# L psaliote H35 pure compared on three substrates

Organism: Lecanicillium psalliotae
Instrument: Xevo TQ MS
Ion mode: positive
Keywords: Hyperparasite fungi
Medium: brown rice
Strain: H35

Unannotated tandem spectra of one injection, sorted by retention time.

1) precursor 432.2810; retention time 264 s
strong (>40%): 136.0624 / 393.2935 / 353.2264 / 351.2103
medium (10-40%): 155.0863 / 394.3102 / 394.2121 / 417.1969 / 301.9943 / 311.1688 / 347.1771 / 362.1085 / 373.1587 / 165.0607 / 217.1026 / 415.2102 / 391.1830 / 393.1927 / 389.1740 / 388.1267 / 391.1211 / 391.2027

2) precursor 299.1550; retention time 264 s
strong (>40%): 257.0940 / 239.0891
medium (10-40%): 239.0777 / 188.9076 / 281.1300 / 199.0920 / 177.0548 / 259.1655 / 216.9104 / 243.0755 / 241.1546 / 177.0453 / 261.0648 / 240.0877 / 151.0397 / 259.0805 / 260.0531 / 173.8715 / 257.1120 / 259.0563 / 185.0135 / 199.1513

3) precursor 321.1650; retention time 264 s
strong (>40%): 321.1636 / 305.1321 / 281.0946 / 161.9191 / 283.1080 / 280.1046 / 241.0534 / 279.0977
medium (10-40%): 239.0838 / 199.0916 / 259.1234 / 263.0804 / 243.0813 / 233.9061 / 282.1046 / 265.0894 / 281.0728 / 303.1490 / 279.0334 / 281.1313 / 282.1317 / 284.1089

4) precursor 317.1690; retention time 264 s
strong (>40%): 317.1715
medium (10-40%): 279.0943 / 279.0795 / 279.1228 / 123.0736 / 177.0876 / 237.0668 / 157.0987 / 257.0860 / 265.2180 / 236.1224 / 279.1078 / 275.1292 / 277.1061 / 277.1356 / 299.1172 / 300.1957 / 231.0978 / 165.9766 / 279.0302 / 301.1800 / 315.0493

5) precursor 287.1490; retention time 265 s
strong (>40%): 206.9170 / 188.9082 / 245.0956
medium (10-40%): 133.9253 / 253.1577 / 145.0986 / 249.0506 / 269.0941 / 273.1831 / 205.9100 / 269.1622 / 246.0426 / 189.9148 / 250.1588 / 161.9221 / 155.0706 / 227.0798 / 248.0363 / 203.0915 / 270.1314 / 271.1641 / 190.9077

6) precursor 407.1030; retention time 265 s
strong (>40%): 367.1822 / 369.1739 / 368.2386 / 327.2071 / 365.1526
medium (10-40%): 215.0810 / 368.1997 / 391.1252 / 328.2136 / 303.1914 / 365.1954 / 369.2392 / 325.2023 / 369.0876 / 347.1292 / 151.0419 / 209.0390 / 367.0737 / 250.0097 / 367.2920 / 217.1897 / 255.1632

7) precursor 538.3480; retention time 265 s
strong (>40%): 338.2331 / 369.1857
medium (10-40%): 367.1692 / 215.0853 / 481.3435 / 441.7926 / 311.0948 / 471.9691 / 454.0703 / 335.1777 / 481.1604 / 439.0076 / 351.1604 / 413.7983 / 521.2476 / 333.1579 / 120.0909 / 408.9261 / 521.5372 / 339.2412 / 406.1026 / 340.2188

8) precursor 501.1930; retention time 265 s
strong (>40%): 501.1960
medium (10-40%): 457.1050 / 414.1508 / 433.0810 / 413.1863 / 461.1510 / 439.2502 / 329.1027 / 439.1849 / 488.0107
weak (<10%): 329.0351 / 336.1710 / 277.1437 / 485.2802 / 415.1416 / 462.2156 / 483.1743 / 151.1121 / 459.0268 / 484.2883 / 278.0190 / 459.2004

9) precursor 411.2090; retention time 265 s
strong (>40%): 369.1850 / 373.0504 / 215.0863 / 243.0796 / 341.1913 / 199.0902
medium (10-40%): 351.1816 / 171.0945 / 371.2115 / 370.1931 / 367.1906 / 197.0763 / 333.1714 / 325.2060 / 239.0921 / 216.0880 / 233.0991 / 397.1747 / 373.2068 / 241.0571 / 269.0673
weak (<10%): 307.1813

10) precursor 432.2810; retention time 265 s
strong (>40%): 393.2965 / 136.0577 / 351.1710 / 394.3005 / 391.1505 / 416.1392
medium (10-40%): 187.0998 / 105.0781 / 371.2010 / 390.1741 / 229.0884 / 312.0866 / 391.1811 / 351.2040 / 225.1551 / 348.9816 / 395.1738 / 417.2200 / 395.1971 / 389.1815 / 303.1620 / 266.0780

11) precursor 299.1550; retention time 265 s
strong (>40%): 199.0908 / 243.0817
medium (10-40%): 257.0970 / 261.0961 / 225.0702 / 239.0932
weak (<10%): 215.0808 / 279.9101 / 227.0840 / 177.0537 / 200.0965 / 146.1056 / 213.1292 / 285.0456 / 239.0792 / 282.1181 / 215.0947 / 257.2237 / 255.2077 / 169.0948 / 217.1035 / 257.1467

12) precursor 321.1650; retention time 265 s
strong (>40%): 199.0914 / 243.0820 / 321.1678
medium (10-40%): 303.1591 / 281.1026 / 239.0853 / 279.0891 / 225.0703 / 243.0570 / 215.0874 / 305.1376 / 159.1143 / 279.1118
weak (<10%): 129.0107 / 133.0696 / 131.0847 / 197.0759 / 240.0539 / 284.1192 / 207.1178 / 217.1002 / 229.1207

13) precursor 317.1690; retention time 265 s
strong (>40%): 317.1698 / 279.0940
medium (10-40%): 315.0466 / 303.1577 / 301.1766 / 133.0993 / 299.2036 / 256.0256 / 166.0079 / 141.1161 / 302.1843 / 159.0790 / 234.9118 / 279.0778 / 251.1081 / 270.1597 / 161.9170 / 229.1139 / 239.1396 / 301.1959 / 199.1145 / 278.0270

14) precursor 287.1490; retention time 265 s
strong (>40%): 245.0958 / 206.9104 / 188.9077
medium (10-40%): 199.0867 / 271.1717 / 268.1353 / 273.1942 / 271.0748 / 151.0785 / 271.1587 / 249.0650 / 147.0443 / 270.9626 / 134.9883 / 159.1178 / 258.0499 / 205.9096 / 145.1033 / 107.0502 / 175.0731 / 227.0301 / 235.0553

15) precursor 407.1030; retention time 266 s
strong (>40%): 369.1855 / 368.2358 / 215.0855
medium (10-40%): 327.2115 / 367.2054 / 351.1668 / 365.1901 / 243.0737 / 197.0712 / 171.0978 / 370.1874 / 367.1675 / 341.1870 / 351.1883 / 325.1535 / 387.2135 / 407.1070 / 365.1503 / 365.1734 / 366.1536 / 349.1382 / 347.0506

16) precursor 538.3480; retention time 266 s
strong (>40%): 369.1852 / 298.1065
medium (10-40%): 215.0881 / 479.3320 / 295.1848 / 341.1829 / 340.9675
weak (<10%): 370.1870 / 426.2056 / 313.0776 / 523.1641 / 378.0537 / 505.4157 / 351.1725 / 415.3371 / 468.2692 / 501.2837 / 341.2031 / 499.0678 / 351.0524 / 504.1703 / 499.0454

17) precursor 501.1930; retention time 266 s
strong (>40%): 501.1946
medium (10-40%): 402.2352 / 331.1462 / 418.0165
weak (<10%): 264.0320 / 485.1438 / 483.2286 / 229.2046 / 399.0070 / 400.0509 / 314.1018 / 381.1696 / 441.2606 / 443.1731 / 149.9742 / 486.2544 / 485.2850 / 149.0973 / 248.2986 / 460.2800 / 362.1593 / 363.0900

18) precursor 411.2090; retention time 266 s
strong (>40%): 381.0961 / 369.1818 / 341.1909 / 243.0799
medium (10-40%): 373.0447 / 215.0831 / 321.0767 / 285.0134 / 133.0116 / 373.0584 / 382.1019 / 349.0653 / 299.1090 / 199.0831 / 171.0007 / 393.1805 / 370.2028 / 233.0921 / 369.2525 / 227.1277 / 374.1392 / 370.1889

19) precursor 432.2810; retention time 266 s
strong (>40%): 136.0626
weak (<10%): 137.0595 / 393.3041 / 353.2211 / 138.0594 / 426.9037 / 244.0908 / 353.1908 / 393.2853 / 357.1454 / 119.0374 / 417.1899 / 417.2222 / 416.1702 / 389.2256 / 161.1003 / 299.2478 / 393.1846 / 390.1502 / 391.1924 / 416.2071 / 349.1556

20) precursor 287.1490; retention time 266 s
strong (>40%): 188.9065 / 206.9134 / 245.1001 / 229.0505
medium (10-40%): 206.9262 / 268.0775 / 161.9189 / 163.0777 / 173.1336 / 258.0542 / 230.0494 / 190.9102 / 155.0691 / 227.0919 / 271.1753 / 246.9307 / 246.1082 / 246.0538 / 200.1513 / 186.9102 / 208.0900 / 131.0903

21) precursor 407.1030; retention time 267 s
strong (>40%): 365.1900 / 327.2111 / 368.2327 / 369.2241
medium (10-40%): 367.1629 / 366.1850 / 367.1860 / 241.0761 / 319.1855 / 347.1764 / 323.1876 / 369.2036 / 361.1675 / 269.1561 / 345.2294 / 328.2080 / 367.0100 / 369.1465 / 347.1331 / 364.1920 / 367.0898 / 365.1363

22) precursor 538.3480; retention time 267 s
strong (>40%): 384.0903 / 522.9081 / 521.2858 / 323.1672 / 396.7390 / 347.1436 / 283.9198 / 368.8274 / 519.2444 / 538.3411 / 196.0038 / 324.1017
medium (10-40%): 221.0209 / 277.1026 / 369.1946 / 333.1627 / 304.0351 / 449.2177 / 480.1462 / 502.0847 / 501.0452 / 423.9764

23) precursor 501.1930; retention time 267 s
strong (>40%): 501.1864
medium (10-40%): 463.2104 / 211.0138 / 394.0557 / 343.0308 / 398.1544 / 327.0822 / 418.1650 / 373.9260 / 402.6727 / 267.8329 / 445.1740 / 280.1177 / 331.1288 / 408.1744 / 483.2882 / 463.2575
weak (<10%): 445.2791 / 423.0598 / 485.2650 / 215.1418 / 485.3243

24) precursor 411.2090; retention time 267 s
strong (>40%): 369.1918 / 371.1806
medium (10-40%): 411.2040 / 370.1997 / 333.1651 / 381.0914 / 372.1870 / 211.0615 / 393.2290 / 331.1463 / 251.0992 / 338.2043 / 279.9407 / 337.2007
weak (<10%): 255.1208 / 349.0727 / 373.0428 / 394.2192 / 355.0344 / 367.1660 / 371.2131 / 233.0812

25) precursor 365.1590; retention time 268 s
strong (>40%): 301.1750 / 347.1810 / 351.1750 / 319.1856
medium (10-40%): 333.1556 / 348.1871 / 325.1650 / 321.1841 / 219.0991 / 349.1986 / 296.1272 / 215.0818 / 211.0198 / 320.1899 / 349.1486 / 348.1653 / 277.1190 / 327.0800 / 55.0486 / 81.0703 / 325.1267 / 115.9493

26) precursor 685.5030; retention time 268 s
strong (>40%): 613.4046 / 531.3264 / 491.2935 / 337.1949 / 409.2166
medium (10-40%): 449.2476 / 614.4086 / 532.3282 / 369.1856 / 513.3139 / 237.1062 / 410.2191 / 492.3003 / 595.3936 / 435.2313 / 517.3106 / 495.3109 / 319.1839 / 549.3346 / 450.2486 / 338.1986 / 395.1989

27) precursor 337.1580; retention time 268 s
strong (>40%): 257.0475 / 319.1855 / 301.1759 / 295.0779 / 295.1499 / 337.1611 / 251.1003
medium (10-40%): 209.0806 / 295.1149 / 320.2006 / 274.1812 / 207.1388 / 277.0906 / 313.1010 / 319.1428 / 319.1563 / 295.0997 / 267.0104 / 255.0314 / 295.0515 / 211.0626 / 320.2495

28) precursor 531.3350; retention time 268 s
strong (>40%): 513.3146 / 495.3023
medium (10-40%): 514.3199 / 337.1949 / 496.3093
weak (<10%): 415.2382 / 493.2976 / 515.3199 / 319.1817 / 413.2256 / 517.3044 / 265.1040 / 338.2000 / 485.3330 / 387.2144 / 493.2753 / 493.3470 / 487.3311 / 458.2788 / 475.2934 / 447.2968 / 375.2067

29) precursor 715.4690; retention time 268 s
strong (>40%): 267.0685 / 349.1465
medium (10-40%): 227.0365 / 387.1685 / 367.1566 / 385.1664 / 369.1586 / 268.0694 / 350.1476
weak (<10%): 229.0378 / 368.1576 / 269.0690 / 384.1699 / 351.1486 / 388.1721 / 386.1675 / 348.1424 / 185.0110 / 266.0614 / 245.0477 / 228.0399 / 241.0742

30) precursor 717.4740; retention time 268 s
strong (>40%): 387.1683 / 369.1560 / 267.0683
medium (10-40%): 389.1645 / 269.0690 / 229.0374 / 268.0681 / 371.1526 / 349.1453 / 388.1698 / 351.1461 / 227.0354 / 241.0738 / 367.1538 / 199.0282 / 368.1570 / 268.0804 / 185.0114
weak (<10%): 231.0317 / 390.1675 / 154.9992 / 197.0464

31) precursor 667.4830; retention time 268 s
strong (>40%): 613.4013 / 531.3265 / 337.1945
medium (10-40%): 614.4052 / 549.3353 / 491.2926 / 532.3322 / 631.4133 / 517.3091 / 513.3156
weak (<10%): 595.3857 / 338.1996 / 319.1835 / 237.1104 / 550.3406 / 615.4032 / 632.4158 / 509.2962 / 492.2960 / 495.3002 / 596.3919 / 355.2122

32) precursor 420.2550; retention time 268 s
strong (>40%): 337.1996 / 405.2210 / 337.1859
medium (10-40%): 333.1693 / 355.2087 / 401.2240 / 403.2126 / 405.1975 / 379.1981 / 299.1453 / 378.2254 / 361.1924 / 365.1882 / 381.1756 / 379.1440 / 338.1870 / 387.2127 / 357.2015 / 378.1449 / 338.2023 / 379.1763 / 291.1548

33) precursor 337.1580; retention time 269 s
strong (>40%): 319.1803 / 301.1729
medium (10-40%): 295.1461 / 284.1741 / 251.0964 / 302.1702 / 249.1042 / 295.0992 / 257.0463 / 295.1194 / 195.1342 / 319.1402 / 309.0757 / 320.1928 / 235.0121 / 254.1021 / 279.1252 / 195.0682 / 211.0539 / 248.1725 / 277.0742 / 290.1822

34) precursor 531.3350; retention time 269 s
strong (>40%): 513.3145 / 495.3056
medium (10-40%): 514.3184 / 337.1945 / 496.3060 / 493.2856
weak (<10%): 415.2425 / 515.3206 / 265.1018 / 475.2972 / 319.1876 / 485.3170 / 413.2268 / 483.2959 / 497.3125 / 219.0978 / 338.1962 / 477.2976 / 416.2449 / 457.2839 / 517.3119 / 494.2833

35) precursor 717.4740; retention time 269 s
strong (>40%): 387.1673 / 267.0685
medium (10-40%): 269.0687 / 369.1548 / 389.1635 / 268.0703 / 388.1709 / 351.1468 / 185.0104 / 241.0729 / 199.0255 / 371.1505 / 271.0657
weak (<10%): 170.9959 / 350.1508 / 367.1541 / 229.0361 / 270.0719 / 187.0070 / 390.1631 / 349.1421 / 287.0767

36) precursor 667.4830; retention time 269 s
strong (>40%): 613.4056 / 531.3269 / 337.1953 / 614.4050
medium (10-40%): 532.3311 / 513.3191 / 631.4185 / 237.1058 / 549.3273 / 517.3087 / 338.1990
weak (<10%): 595.3948 / 550.3425 / 549.3508 / 495.3036 / 355.2027 / 615.4160 / 435.2338 / 449.2522 / 531.1149 / 533.3276 / 423.2296

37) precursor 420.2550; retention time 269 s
strong (>40%): 337.1953 / 405.2267
medium (10-40%): 405.2072 / 387.2035 / 401.2278 / 379.2016 / 403.2481 / 378.1776 / 380.1544
weak (<10%): 387.2228 / 375.2149 / 333.1647 / 335.2443 / 378.1010 / 225.1041 / 247.0656 / 367.2099 / 213.1469 / 381.0676 / 237.0989 / 91.0565 / 381.1823

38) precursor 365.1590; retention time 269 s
strong (>40%): 301.1751 / 347.1823 / 319.1876
medium (10-40%): 327.0810 / 351.1716 / 327.1530 / 348.1748 / 329.1728 / 349.1857 / 323.2327 / 302.1743 / 351.2182 / 257.0748 / 345.1601 / 144.0522 / 283.0624
weak (<10%): 348.1914 / 307.1722 / 349.1559 / 141.0444 / 333.1588 / 219.0955

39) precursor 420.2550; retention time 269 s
strong (>40%): 337.1922 / 405.2195 / 379.2039
medium (10-40%): 420.2540 / 403.2458 / 387.2092 / 401.2299 / 381.0575 / 247.0411 / 237.1028 / 338.1980 / 406.2260 / 403.1997 / 363.2276 / 323.2356 / 339.2071 / 291.1501 / 255.1148 / 404.1987 / 364.1254 / 335.1778 / 333.1895

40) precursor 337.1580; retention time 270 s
strong (>40%): 301.1725 / 295.1143 / 319.1796
medium (10-40%): 251.0975 / 295.1368 / 308.1015 / 206.1177 / 253.0533 / 295.1551 / 257.0476 / 296.1082 / 295.0688 / 278.1312 / 320.1914 / 255.1144 / 296.0890 / 281.0897 / 277.1869 / 251.0793 / 290.1842 / 223.1431 / 253.0738

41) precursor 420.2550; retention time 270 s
strong (>40%): 337.1973 / 405.2221
medium (10-40%): 379.1588 / 177.0531 / 397.1728 / 387.2051 / 333.1735 / 381.1723 / 237.1063 / 347.1443 / 403.2416 / 159.0874 / 363.1738 / 355.2124 / 404.2182 / 379.2084 / 402.2252 / 380.2025 / 381.1348 / 338.1980 / 383.1987 / 373.2107

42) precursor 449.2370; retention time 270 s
strong (>40%): 431.2369 / 413.2275
medium (10-40%): 152.0542 / 403.2433 / 401.2214 / 414.2329 / 415.2284 / 255.1182 / 393.2179 / 433.3286 / 389.1884 / 434.0570 / 433.2128 / 241.0576 / 389.2186 / 433.2603 / 202.0499 / 388.2275 / 257.0478 / 367.1561 / 337.1938
weak (<10%): 391.2040

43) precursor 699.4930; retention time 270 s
strong (>40%): 369.1947
medium (10-40%): 370.1947
weak (<10%): 351.1792 / 211.0635 / 664.3428 / 333.1728 / 371.2027 / 582.2552 / 353.2002 / 583.2631 / 542.2355 / 337.1935 / 665.3625 / 251.0935 / 181.0214 / 387.1687 / 353.1739 / 371.1790 / 582.2769 / 636.3303

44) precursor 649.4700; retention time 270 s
strong (>40%): 613.4039 / 491.2952
medium (10-40%): 531.3228 / 614.4092 / 337.1972 / 631.4149 / 513.3146 / 631.3585 / 532.3385 / 492.2981 / 517.2999
weak (<10%): 595.3946 / 615.3945 / 369.1950 / 633.2863 / 632.4152 / 632.3295 / 499.2888 / 533.3275 / 319.1352 / 319.1830 / 632.3732

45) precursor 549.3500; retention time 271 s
strong (>40%): 549.3425 / 509.2512 / 531.3188 / 532.3295
medium (10-40%): 337.1918 / 531.3472 / 513.3099 / 491.2438 / 509.2708 / 533.2631 / 511.2597 / 159.0966 / 196.1078 / 510.2560 / 159.0875 / 391.0571 / 532.2726 / 463.1573 / 304.0764 / 217.0908 / 394.1430 / 534.2847

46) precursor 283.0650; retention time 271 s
strong (>40%): 243.0807 / 225.0711
medium (10-40%): 213.0686 / 195.0611
weak (<10%): 244.0830 / 265.1659 / 227.0840 / 265.1483 / 267.2086 / 226.0721 / 137.0952 / 227.1457 / 247.0889 / 267.1200 / 181.0877 / 195.0754 / 145.1023 / 267.1690 / 215.1035 / 193.0844 / 265.1003 / 244.0342

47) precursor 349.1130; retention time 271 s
strong (>40%): 267.0656 / 333.1626
medium (10-40%): 335.1797 / 277.0179 / 309.1596 / 268.0634 / 249.0572 / 331.1469 / 307.0711 / 307.1479 / 334.2206 / 331.1985 / 332.1832 / 205.1206 / 261.8930 / 310.1304 / 334.1753 / 95.0853 / 292.2673 / 311.1302 / 211.0691
weak (<10%): 331.0564

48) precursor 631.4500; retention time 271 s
strong (>40%): 613.4008 / 614.4038
weak (<10%): 615.3938 / 615.4199 / 596.3923 / 277.0946 / 613.5444 / 337.1896 / 477.2938 / 459.2774 / 319.1776 / 545.1040 / 505.3072 / 573.3420 / 470.1421 / 583.7107 / 595.3986 / 227.0234 / 593.1864 / 578.6344 / 595.3660 / 526.7850

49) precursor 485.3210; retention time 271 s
strong (>40%): 485.3229
medium (10-40%): 116.1080 / 404.0811 / 445.2948 / 446.2136 / 404.0363 / 452.2939
weak (<10%): 313.1821 / 354.1075 / 422.1385 / 151.0388 / 338.0944 / 140.0005 / 439.2380 / 394.2305 / 365.1195 / 429.2247 / 479.7112 / 199.0200 / 471.2687 / 407.1015 / 403.1711

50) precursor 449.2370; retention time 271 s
strong (>40%): 405.1511 / 367.1548 / 435.2288 / 369.1408
medium (10-40%): 152.0588 / 432.2825 / 337.1987 / 198.1446 / 301.2535 / 322.1171 / 329.2110 / 369.2053 / 409.1008 / 253.0483 / 433.2046 / 147.1169 / 430.1888 / 197.0765 / 387.1311 / 410.2035 / 407.1342 / 255.0258

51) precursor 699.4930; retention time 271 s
strong (>40%): 369.1924
medium (10-40%): 370.2030
weak (<10%): 351.1759 / 353.1915 / 474.1477 / 211.0681 / 371.1970 / 613.9467 / 370.1301 / 386.1733 / 684.3748 / 536.2950 / 681.3762 / 543.2368 / 155.1036 / 370.1800 / 506.1469 / 140.9880 / 354.1867 / 653.3195 / 665.3670 / 227.0864

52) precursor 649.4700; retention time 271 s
strong (>40%): 631.3541 / 613.4067 / 491.2884 / 631.4146 / 493.3070 / 277.1193 / 435.1683
medium (10-40%): 371.1388 / 408.1052 / 513.2312 / 513.2000 / 614.4153 / 549.2131 / 629.3301 / 632.3508 / 299.1617 / 588.3051 / 184.0741 / 527.6904 / 631.2924 / 536.0544 / 227.1251

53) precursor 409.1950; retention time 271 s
strong (>40%): 369.2016 / 369.1832 / 391.2097
medium (10-40%): 327.2085 / 370.1969 / 367.1535 / 367.1717 / 368.2416 / 353.1523 / 367.1882 / 391.2664 / 368.1569 / 335.1803 / 345.2140 / 197.0697 / 351.1978 / 351.1702 / 371.1790 / 367.1336 / 333.1617 / 393.2215 / 350.1655

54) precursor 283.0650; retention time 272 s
strong (>40%): 243.0787 / 225.0693
medium (10-40%): 243.1238 / 195.0576 / 163.0404 / 243.1110 / 207.0594 / 244.0908 / 268.0918 / 241.1039 / 213.0760 / 244.0753 / 227.0849 / 267.0733 / 227.1403
weak (<10%): 213.8901 / 119.0909 / 255.0903 / 226.0818 / 201.0074 / 137.1001 / 195.1133

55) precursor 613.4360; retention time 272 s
strong (>40%): 349.1500 / 181.0180 / 536.2239 / 184.0702 / 597.3271 / 580.8522 / 298.9598 / 580.3051 / 184.0814 / 245.0575 / 197.0825
medium (10-40%): 508.2216 / 554.9352 / 111.0422 / 318.0482 / 568.1721 / 595.2619 / 599.2368 / 293.0490 / 425.1590 / 408.8795 / 409.1086

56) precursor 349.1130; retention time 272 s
strong (>40%): 335.1787 / 309.1341 / 333.1641 / 267.0702
medium (10-40%): 133.1043 / 267.1116 / 309.1125 / 109.1059 / 331.1846 / 307.1048 / 333.2125 / 293.1356 / 307.1443 / 308.1003 / 311.1488 / 333.3297 / 265.0518 / 310.1351 / 300.0630 / 333.0863 / 331.1371 / 334.1684

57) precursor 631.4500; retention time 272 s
strong (>40%): 368.9803 / 384.1666 / 212.0828 / 501.9275 / 598.3223 / 350.1536 / 413.2746
medium (10-40%): 228.0460 / 551.2220 / 594.3790 / 613.3961 / 437.1324 / 140.9836 / 366.1338 / 395.0016 / 295.0594 / 369.1047 / 373.1082 / 615.3375 / 484.0749 / 231.0628 / 364.1738

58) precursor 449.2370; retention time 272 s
strong (>40%): 433.2614 / 415.2504
medium (10-40%): 433.2227 / 375.0422 / 409.1529 / 431.2332 / 416.2413 / 268.0836 / 282.0481 / 411.1902 / 305.1847 / 388.9892 / 371.1864 / 431.1880 / 152.0494 / 149.1003 / 369.1295 / 407.0894 / 405.2195 / 398.2664 / 367.1209 / 435.2280

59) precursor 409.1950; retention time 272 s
strong (>40%): 327.2076 / 368.2383 / 369.1883 / 369.2299
medium (10-40%): 367.1910 / 368.1337 / 371.1793 / 369.1567 / 371.0453 / 367.1619 / 331.1446 / 368.1641 / 337.1928 / 349.1432 / 173.0961 / 391.2930 / 368.2840 / 371.2130 / 337.1639 / 392.2822 / 229.8343 / 190.0781

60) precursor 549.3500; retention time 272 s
strong (>40%): 509.2516 / 468.2266 / 361.0722 / 332.1800
medium (10-40%): 211.0776 / 184.0745 / 474.1144 / 304.0958 / 480.1955 / 516.1898 / 386.1993 / 510.1440 / 471.0716 / 258.0107 / 512.2029 / 302.1218 / 515.1171 / 242.0455 / 138.1240 / 507.1603 / 336.9406 / 354.0277

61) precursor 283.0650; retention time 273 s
strong (>40%): 243.1184 / 243.0809
medium (10-40%): 243.0965 / 184.9146 / 237.1612 / 225.0690 / 241.1051 / 228.0963 / 227.0846 / 234.0035 / 241.8848 / 157.8756 / 266.1403 / 211.1499 / 171.0617 / 171.1174 / 213.1816 / 244.1273 / 197.0755 / 207.0605 / 223.0802 / 247.1201

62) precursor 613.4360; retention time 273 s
strong (>40%): 184.0742 / 513.1425 / 529.0840 / 173.1398 / 411.0588 / 329.9902 / 419.0293 / 537.1091 / 409.1556 / 455.0953 / 92.0618 / 188.0736 / 482.0276 / 395.0206 / 521.3379 / 388.0482 / 432.2536
medium (10-40%): 598.2859 / 197.0172 / 597.2670 / 301.1493 / 367.2674

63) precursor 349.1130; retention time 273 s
strong (>40%): 309.1289 / 333.1606 / 267.0745 / 331.1961 / 335.1825 / 263.0779 / 311.1357 / 292.2318
medium (10-40%): 334.0699 / 309.1481 / 289.1646 / 291.1187 / 333.1732 / 333.1922 / 241.1029 / 330.0643 / 335.1006 / 303.2026 / 307.1438 / 191.1508 / 128.1395 / 332.1677
